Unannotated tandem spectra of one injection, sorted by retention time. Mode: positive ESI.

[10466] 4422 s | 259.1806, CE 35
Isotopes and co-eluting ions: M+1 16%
strong (>30%): 143.9569 145.0590 161.0137 161.9918 242.1265 243.1264

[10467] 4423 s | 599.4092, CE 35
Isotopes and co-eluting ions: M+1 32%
strong (>30%): 507.5176 581.5257
medium (5-30%): 221.0541 281.2248 341.2745 441.5129 525.5545 563.4060 590.2348
weak (<5%): 271.2328 273.0231 323.2269 377.1431 489.4980

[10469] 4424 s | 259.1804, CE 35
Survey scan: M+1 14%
strong (>30%): 144.0214 160.9841 242.1053

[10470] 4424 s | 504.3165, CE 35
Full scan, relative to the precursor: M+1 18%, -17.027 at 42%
strong (>30%): 325.2911 486.3856
medium (5-30%): 158.9247 273.0324 318.8824 341.1907 344.2872 388.3777 429.0939 458.3047 468.4294 472.8985 483.4439 487.1046

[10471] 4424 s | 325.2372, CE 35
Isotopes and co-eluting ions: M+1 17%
strong (>30%): 215.2205 233.1541 268.1404
medium (5-30%): 235.1607 251.1933 269.1528 307.1852
weak (<5%): 121.0185 135.0442 149.0537 205.2300 212.1257

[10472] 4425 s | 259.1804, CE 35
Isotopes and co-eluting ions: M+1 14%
strong (>30%): 143.9664 145.0023 161.0115 161.9818 242.1356 243.1093

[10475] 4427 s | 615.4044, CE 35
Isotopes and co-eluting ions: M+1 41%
strong (>30%): 523.4309 524.5012 597.4934 598.4845
medium (5-30%): 221.1223 287.2938 389.3011 417.4042 505.4154 509.3399 557.5452 558.4311 579.4222 580.5530

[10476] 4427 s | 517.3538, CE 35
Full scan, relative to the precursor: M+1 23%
strong (>30%): 259.2104 499.3893
medium (5-30%): 178.8878 271.1192 424.8126 473.2111 487.2909
weak (<5%): 242.0276 291.2986 301.2047 381.2999 387.4456 405.8476 415.4182

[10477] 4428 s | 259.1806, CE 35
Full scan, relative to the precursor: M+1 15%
strong (>30%): 144.0410 145.0930 160.9803 242.1513
medium (5-30%): 162.0549 243.2349

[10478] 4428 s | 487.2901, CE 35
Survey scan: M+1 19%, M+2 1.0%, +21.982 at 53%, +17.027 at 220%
strong (>30%): 469.2619
medium (5-30%): 367.1057 389.4198 413.3829 424.9014 425.9573 431.0058 435.2997 446.0050 449.7891 463.9814 470.3002 472.3465 478.1341

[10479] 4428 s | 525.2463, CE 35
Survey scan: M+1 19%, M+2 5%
strong (>30%): 271.3339 275.2140 507.1592
medium (5-30%): 243.2936 288.9897 292.9272 332.3899 403.4271 425.2712 444.2202 469.4575 479.0116 480.8745 489.4525

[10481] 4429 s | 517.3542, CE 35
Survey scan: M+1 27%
strong (>30%): 259.1852 499.2875
medium (5-30%): 161.0735 271.1520 329.3965 331.3810 337.1480 435.0352 492.5544
weak (<5%): 262.8183 300.9639 440.9364 478.1747 490.9222

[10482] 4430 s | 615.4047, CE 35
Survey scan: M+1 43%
strong (>30%): 523.4356 524.5186 597.4235 598.5267
medium (5-30%): 221.2048 364.3145 390.3443 506.4505 509.4427 510.5236 542.5385 557.5035 579.5384 580.5191

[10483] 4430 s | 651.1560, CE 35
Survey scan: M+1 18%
strong (>30%): 271.0709 519.1573
medium (5-30%): 433.1933 565.0844
weak (<5%): 475.1570

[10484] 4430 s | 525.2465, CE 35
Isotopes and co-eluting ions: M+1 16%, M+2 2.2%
strong (>30%): 506.7050 507.4495
medium (5-30%): 235.1591 253.0684 265.8174 277.2488 307.2141 334.6545 337.2281 456.5513 490.5372 492.5656 497.3632 515.5909

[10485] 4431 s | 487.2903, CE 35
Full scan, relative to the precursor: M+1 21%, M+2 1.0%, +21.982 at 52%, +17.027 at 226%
strong (>30%): 441.2077 469.2844
medium (5-30%): 227.1311 279.2843 295.0992 315.3108 324.1012 345.0763 377.7083 398.8635 445.9809 468.5507 478.2611 478.8945

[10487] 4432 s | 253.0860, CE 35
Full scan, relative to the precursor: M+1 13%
strong (>30%): 150.9041
medium (5-30%): 128.9462 197.0766 225.0673 238.0841
weak (<5%): 167.0435 179.0903 185.1251 235.0929

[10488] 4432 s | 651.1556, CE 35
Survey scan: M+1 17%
strong (>30%): 271.1353 519.2151
medium (5-30%): 565.2204
weak (<5%): 433.2076 475.1835

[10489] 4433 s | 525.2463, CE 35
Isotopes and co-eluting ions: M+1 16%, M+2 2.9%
strong (>30%): 217.0682 400.4563 413.4652 421.3259 463.3274 467.2853 507.5070
medium (5-30%): 296.1449 425.4247 440.9733 443.9748 476.3433 479.3646 506.3671

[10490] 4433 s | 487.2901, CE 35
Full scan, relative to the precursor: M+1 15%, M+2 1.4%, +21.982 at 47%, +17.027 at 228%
strong (>30%): 441.2229 469.2530
medium (5-30%): 227.0035 310.9807 335.3094 371.2248 375.2023 383.1859 409.2974 417.3953 449.9173 458.1683 462.6905 477.8974

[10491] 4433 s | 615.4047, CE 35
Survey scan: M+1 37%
strong (>30%): 523.3934 524.5087 597.4308 598.4584
medium (5-30%): 221.1040 389.3201 505.3157 506.4548 509.3895 510.5035 542.5737 558.6135 579.9083 580.6227

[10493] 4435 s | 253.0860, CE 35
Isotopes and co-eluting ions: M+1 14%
strong (>30%): 150.9512
medium (5-30%): 128.8584 197.1011 225.0289 235.1889 238.1127
weak (<5%): 167.0621 179.0381 185.0703

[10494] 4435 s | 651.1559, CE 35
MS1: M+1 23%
strong (>30%): 271.0484 519.1323
medium (5-30%): 565.1812
weak (<5%): 475.1272

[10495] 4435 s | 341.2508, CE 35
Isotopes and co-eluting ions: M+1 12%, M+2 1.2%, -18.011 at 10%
strong (>30%): 323.3859
medium (5-30%): 322.7539
weak (<5%): 135.0333 247.3026

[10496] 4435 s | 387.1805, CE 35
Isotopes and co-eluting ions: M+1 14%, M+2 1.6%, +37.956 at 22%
strong (>30%): 126.9892 263.0186 265.2476 281.1042 341.3619 368.6645 369.3708
medium (5-30%): 134.8275 137.0288 144.9472 233.0683 245.0553 275.2629 327.1930

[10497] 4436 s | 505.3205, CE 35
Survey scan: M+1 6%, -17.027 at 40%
strong (>30%): 301.2032
medium (5-30%): 351.1914 496.1870
weak (<5%): 276.9559 336.9692 432.4044 459.1040

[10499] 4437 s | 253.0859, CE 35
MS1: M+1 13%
strong (>30%): 150.9382
medium (5-30%): 129.0403 197.1179 225.1846 238.1466
weak (<5%): 103.0279 179.0166 182.0695 184.9916

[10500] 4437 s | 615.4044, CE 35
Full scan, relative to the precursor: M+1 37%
strong (>30%): 523.4840 597.4272
medium (5-30%): 221.1341 389.3722 457.4172 505.4796 509.5287 541.4012 557.5053 579.4818
weak (<5%): 195.1280 237.2015 247.2576 429.4253

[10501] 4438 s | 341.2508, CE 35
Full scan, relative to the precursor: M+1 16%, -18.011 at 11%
strong (>30%): 323.3345
weak (<5%): 247.2013 305.2502

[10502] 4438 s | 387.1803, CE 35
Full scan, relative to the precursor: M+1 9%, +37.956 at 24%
strong (>30%): 126.9370 263.1246 265.1927 281.0459 340.4162 369.3218
medium (5-30%): 118.9186 220.8251 233.0534 242.2944 311.2754 314.3708 324.1948 355.3252

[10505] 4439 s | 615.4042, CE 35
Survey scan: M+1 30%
strong (>30%): 523.4528 597.4420
medium (5-30%): 221.1957 287.3554 389.3917 429.4078 505.4424 509.4337 557.5799 579.5043
weak (<5%): 541.2379

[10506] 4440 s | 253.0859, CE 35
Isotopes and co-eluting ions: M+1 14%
strong (>30%): 151.0497
medium (5-30%): 128.9078 152.0394 197.1940 225.2016 226.0882 238.1096 239.1923

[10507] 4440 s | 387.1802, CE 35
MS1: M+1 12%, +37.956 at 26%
strong (>30%): 118.9922 126.9133 263.0688 281.1502 369.2394
medium (5-30%): 232.9744 245.1839 265.1607 327.2914 340.3965 351.3512 358.3547 368.3416 378.3019

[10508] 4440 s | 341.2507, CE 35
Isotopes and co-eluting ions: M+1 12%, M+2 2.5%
strong (>30%): 323.3758
medium (5-30%): 247.2906 322.7742
weak (<5%): 121.0429 135.0076

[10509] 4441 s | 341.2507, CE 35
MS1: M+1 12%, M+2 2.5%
strong (>30%): 325.2139
weak (<5%): 307.2951

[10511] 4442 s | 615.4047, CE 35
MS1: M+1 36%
strong (>30%): 523.4671 597.5466
medium (5-30%): 221.1893 389.3596 505.4879 509.4171 557.4813 579.4122
weak (<5%): 249.1269 287.3256 377.3318 417.3808 429.3558 561.6462

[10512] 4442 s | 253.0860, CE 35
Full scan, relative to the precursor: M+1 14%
strong (>30%): 150.9471
medium (5-30%): 128.9624 151.9946 185.1048 197.1181 225.1012 238.1650 239.1650

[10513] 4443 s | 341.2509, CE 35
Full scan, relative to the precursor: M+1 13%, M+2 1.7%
strong (>30%): 325.2943
medium (5-30%): 307.2047

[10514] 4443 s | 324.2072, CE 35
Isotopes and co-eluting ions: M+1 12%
strong (>30%): 268.1131
weak (<5%): 212.0992

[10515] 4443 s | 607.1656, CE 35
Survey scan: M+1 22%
strong (>30%): 271.0592 475.2040
weak (<5%): 588.5319

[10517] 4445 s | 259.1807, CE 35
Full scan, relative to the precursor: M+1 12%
strong (>30%): 143.9896 160.9652 242.0740
weak (<5%): 203.0586

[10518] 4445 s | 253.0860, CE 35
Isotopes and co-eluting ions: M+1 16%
strong (>30%): 151.0131
medium (5-30%): 128.9582 151.9941 225.2217 238.1305 239.1477
weak (<5%): 167.1626 184.9545 197.0586 226.1333

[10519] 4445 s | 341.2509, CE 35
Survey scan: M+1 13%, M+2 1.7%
strong (>30%): 325.2099
weak (<5%): 307.2888

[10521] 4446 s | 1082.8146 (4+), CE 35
strong (>30%): 917.1256 1247.2853 1304.8416
medium (5-30%): 415.2242 851.2157 852.1262 1016.3203 1180.4414 1248.3203 1271.2542 1333.9988 1376.9708 1809.1949 1899.5004

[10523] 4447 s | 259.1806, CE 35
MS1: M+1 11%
strong (>30%): 143.9766 160.9800 242.1454
medium (5-30%): 203.0607

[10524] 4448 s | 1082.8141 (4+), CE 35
strong (>30%): 916.8324 917.4933 1246.8405 1247.7876 1304.4155 1305.2952
medium (5-30%): 851.1038 918.1493 1185.4160 1238.2146 1271.2593 1272.5181 1333.5272 1676.7938

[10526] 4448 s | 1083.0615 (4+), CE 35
strong (>30%): 917.6321 1247.3026 1304.7080
medium (5-30%): 415.3477 515.5159 851.2255 852.1628 916.7371 1117.3280 1248.1655 1271.2134 1305.7351 1333.9889 1334.6566

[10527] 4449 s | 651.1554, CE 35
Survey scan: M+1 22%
strong (>30%): 271.0521 272.1807 519.1479 520.1951
weak (<5%): 565.1464 566.2049

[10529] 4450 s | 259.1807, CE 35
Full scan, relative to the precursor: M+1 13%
strong (>30%): 143.9945 160.9795 242.1329
medium (5-30%): 203.0525
weak (<5%): 227.1503

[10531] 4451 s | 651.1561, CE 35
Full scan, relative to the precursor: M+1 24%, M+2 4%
strong (>30%): 271.0920 519.2005
medium (5-30%): 272.1631 475.2495 520.2783
weak (<5%): 433.1926 565.2463 566.2659 633.4424

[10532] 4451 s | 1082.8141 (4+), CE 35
strong (>30%): 851.8069 917.2354 1246.8921 1247.7374 1304.5828
medium (5-30%): 415.2266 916.0576 918.2361 1117.4856 1270.8738 1271.5083 1305.2489 1334.3258 1517.6112

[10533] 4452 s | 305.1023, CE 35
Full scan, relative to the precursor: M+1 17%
strong (>30%): 202.9968

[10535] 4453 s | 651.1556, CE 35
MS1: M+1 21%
strong (>30%): 271.0843 272.0668 519.1273 520.2278
medium (5-30%): 476.3243
weak (<5%): 432.9987 565.0544 566.2503 634.3693

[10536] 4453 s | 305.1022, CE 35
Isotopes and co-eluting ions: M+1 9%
strong (>30%): 202.9694

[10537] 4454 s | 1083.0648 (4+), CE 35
strong (>30%): 917.0271 917.7228 1247.0308 1247.7255 1304.8875
medium (5-30%): 415.2295 515.6794 786.4459 851.1779 852.3925 918.5162 1248.6029 1271.5280 1334.2477

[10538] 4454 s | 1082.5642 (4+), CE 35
strong (>30%): 917.2191 1238.0674 1246.8250 1247.7502 1270.5106 1313.2501
medium (5-30%): 852.7100 915.1125 917.9600 979.3152 1259.8002 1304.1555 1333.9712 1515.0107

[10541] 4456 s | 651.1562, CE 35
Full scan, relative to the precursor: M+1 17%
strong (>30%): 271.0683 519.1847
weak (<5%): 433.1351 565.1437

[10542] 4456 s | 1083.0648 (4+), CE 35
strong (>30%): 916.8453 917.7277 1247.3458 1247.9841 1271.5204 1304.7991
medium (5-30%): 851.5338 852.9597 1117.6339 1227.2853 1295.2996 1334.4828 1378.1251 1516.4590

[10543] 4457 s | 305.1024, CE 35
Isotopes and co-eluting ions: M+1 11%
strong (>30%): 203.0019

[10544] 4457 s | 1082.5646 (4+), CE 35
strong (>30%): 917.5579 1246.8706 1304.2797
medium (5-30%): 514.2798 791.2604 850.9159 852.1735 916.5182 1247.7664 1270.8341 1271.4556 1304.9749 1336.2985 1730.2968

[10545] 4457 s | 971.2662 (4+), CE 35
strong (>30%): 888.6105 926.3945 1048.0029 1102.8524 1105.2778 1130.0352 1136.2367 1137.7831 1174.0623 1219.4683
medium (5-30%): 741.1416 849.2265 935.7756 1103.6342

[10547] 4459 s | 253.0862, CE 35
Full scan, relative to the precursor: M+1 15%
strong (>30%): 150.9453
medium (5-30%): 128.9937 197.1221 225.1377 235.1378 238.1216
weak (<5%): 167.1085 169.0565 185.0898

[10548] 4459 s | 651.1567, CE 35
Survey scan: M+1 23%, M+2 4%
strong (>30%): 271.0676 519.2113
weak (<5%): 433.1577 565.1199

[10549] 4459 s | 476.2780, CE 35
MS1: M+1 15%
strong (>30%): 335.4018 458.2810
medium (5-30%): 271.1372 272.0898 415.2005 459.3745
weak (<5%): 243.2853

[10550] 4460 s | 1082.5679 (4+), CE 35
strong (>30%): 916.2904 917.1519 1247.3234 1304.2163
medium (5-30%): 729.5634 786.6589 851.7826 903.1550 925.1830 1238.4648 1246.3586 1297.9828 1674.3761 1725.3494

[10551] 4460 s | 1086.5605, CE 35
strong (>30%): 777.5253 795.5576 924.5728
medium (5-30%): 759.4516 923.8073 939.6788 957.4036 1011.4800 1013.3617 1070.9233
weak (<5%): 849.5667 851.2231 927.3268

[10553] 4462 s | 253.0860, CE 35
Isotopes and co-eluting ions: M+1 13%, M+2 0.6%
strong (>30%): 150.9467 253.0829
medium (5-30%): 128.9664 197.1127 225.1284 235.1348 238.1068
weak (<5%): 102.9181 179.0019

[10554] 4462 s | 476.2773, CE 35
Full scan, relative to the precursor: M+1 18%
strong (>30%): 335.3701 458.2307
medium (5-30%): 272.1258 415.2395
weak (<5%): 243.2511 261.1779 271.1336

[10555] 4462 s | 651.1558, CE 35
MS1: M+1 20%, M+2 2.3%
strong (>30%): 271.1323 519.2158
weak (<5%): 433.1541 475.2009 565.1292

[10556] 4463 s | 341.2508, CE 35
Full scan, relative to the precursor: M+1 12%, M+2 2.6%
strong (>30%): 323.3100
weak (<5%): 121.0069 135.0753 247.2693

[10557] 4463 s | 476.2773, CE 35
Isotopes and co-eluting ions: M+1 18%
strong (>30%): 335.3116 336.3532 458.2711 459.3008
medium (5-30%): 262.2356 271.1306
weak (<5%): 261.2592 272.1039 273.1695 415.1773 416.2276

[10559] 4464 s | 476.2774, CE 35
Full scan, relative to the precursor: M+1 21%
strong (>30%): 335.3281 458.3328
medium (5-30%): 415.2812
weak (<5%): 272.0789

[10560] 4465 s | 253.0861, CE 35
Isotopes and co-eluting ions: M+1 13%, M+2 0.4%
strong (>30%): 151.0352
medium (5-30%): 128.9766 197.1579 225.1765 235.1495 238.0781
weak (<5%): 167.0702 179.1307 185.0821

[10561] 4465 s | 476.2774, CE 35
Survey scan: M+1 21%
strong (>30%): 335.2873 336.3019 458.2401 459.3416
medium (5-30%): 261.2772 415.2908

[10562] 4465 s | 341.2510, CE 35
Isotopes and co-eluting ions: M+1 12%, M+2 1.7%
strong (>30%): 323.2517
medium (5-30%): 247.3005
weak (<5%): 120.9984 135.0559 305.2802

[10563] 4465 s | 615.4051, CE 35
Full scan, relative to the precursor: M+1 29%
strong (>30%): 523.4932 597.5703
medium (5-30%): 221.1673 331.1928 377.2468 387.3369 417.3304 505.4633 509.4150 557.5445 579.4973 596.7857
weak (<5%): 389.3887 449.4102

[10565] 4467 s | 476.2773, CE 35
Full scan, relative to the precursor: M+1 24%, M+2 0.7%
strong (>30%): 335.3059 336.3059 458.2440 459.2473
medium (5-30%): 415.1895
weak (<5%): 261.2535 416.3037

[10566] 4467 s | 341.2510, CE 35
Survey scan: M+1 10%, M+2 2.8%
strong (>30%): 323.3018
medium (5-30%): 247.2086
weak (<5%): 135.0181

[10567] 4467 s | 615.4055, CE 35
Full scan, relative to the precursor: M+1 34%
strong (>30%): 523.4477 597.4437
medium (5-30%): 221.0612 429.3187 505.3753 557.5395 579.6360
weak (<5%): 207.2219 287.3124 389.3544 509.2197 541.3694

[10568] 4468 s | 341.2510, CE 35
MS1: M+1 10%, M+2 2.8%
strong (>30%): 325.2712

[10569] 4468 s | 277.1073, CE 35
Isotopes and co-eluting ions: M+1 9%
strong (>30%): 193.0012

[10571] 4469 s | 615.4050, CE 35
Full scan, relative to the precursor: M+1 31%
strong (>30%): 523.3732 597.4524
medium (5-30%): 221.1625 364.3853 389.3743 429.3456 505.2487 509.4321 557.3655 579.4498
weak (<5%): 249.0790 262.9955 287.2441 541.6616

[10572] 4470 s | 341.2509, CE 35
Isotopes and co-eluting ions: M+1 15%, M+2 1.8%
strong (>30%): 325.2950
weak (<5%): 307.2682

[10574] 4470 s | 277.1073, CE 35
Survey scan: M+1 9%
strong (>30%): 193.0009

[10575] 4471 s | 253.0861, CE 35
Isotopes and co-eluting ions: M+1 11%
strong (>30%): 253.0841
medium (5-30%): 150.9807
weak (<5%): 128.8631 152.0155 168.9845 178.9232 198.0759 211.0971 225.1686 226.1880 236.2748 238.1113 239.1142

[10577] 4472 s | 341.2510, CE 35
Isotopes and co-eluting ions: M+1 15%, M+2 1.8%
strong (>30%): 325.2794
weak (<5%): 307.3246

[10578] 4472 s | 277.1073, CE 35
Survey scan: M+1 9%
strong (>30%): 192.9548

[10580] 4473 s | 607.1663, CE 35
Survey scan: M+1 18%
strong (>30%): 271.0734 475.1168
weak (<5%): 403.0922 588.5693

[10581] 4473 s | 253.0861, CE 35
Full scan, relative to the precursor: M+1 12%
strong (>30%): 151.0017 152.0292
medium (5-30%): 129.0671 196.9497 225.0981 226.0662 236.0956 238.0749 239.2210
weak (<5%): 179.0778 208.0423 240.2456

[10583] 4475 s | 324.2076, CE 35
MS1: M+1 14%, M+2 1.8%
strong (>30%): 268.1140
weak (<5%): 212.1015

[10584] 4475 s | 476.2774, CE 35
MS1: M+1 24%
strong (>30%): 336.2808 337.4176 459.2649 460.3319
medium (5-30%): 335.4164 349.2029 416.7202 417.4470
weak (<5%): 394.7216

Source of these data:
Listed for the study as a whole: Petroselinum crispum, blank sample
Instrument: LTQ-FT (Thermo Fisher Scientific)
This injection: treatment: cultivation shelf grown, 34S labeled; organism: Petroselinum crispum; cultivar: Paramount; tissue: shoot
Dataset: LC-MS analysis of parsley
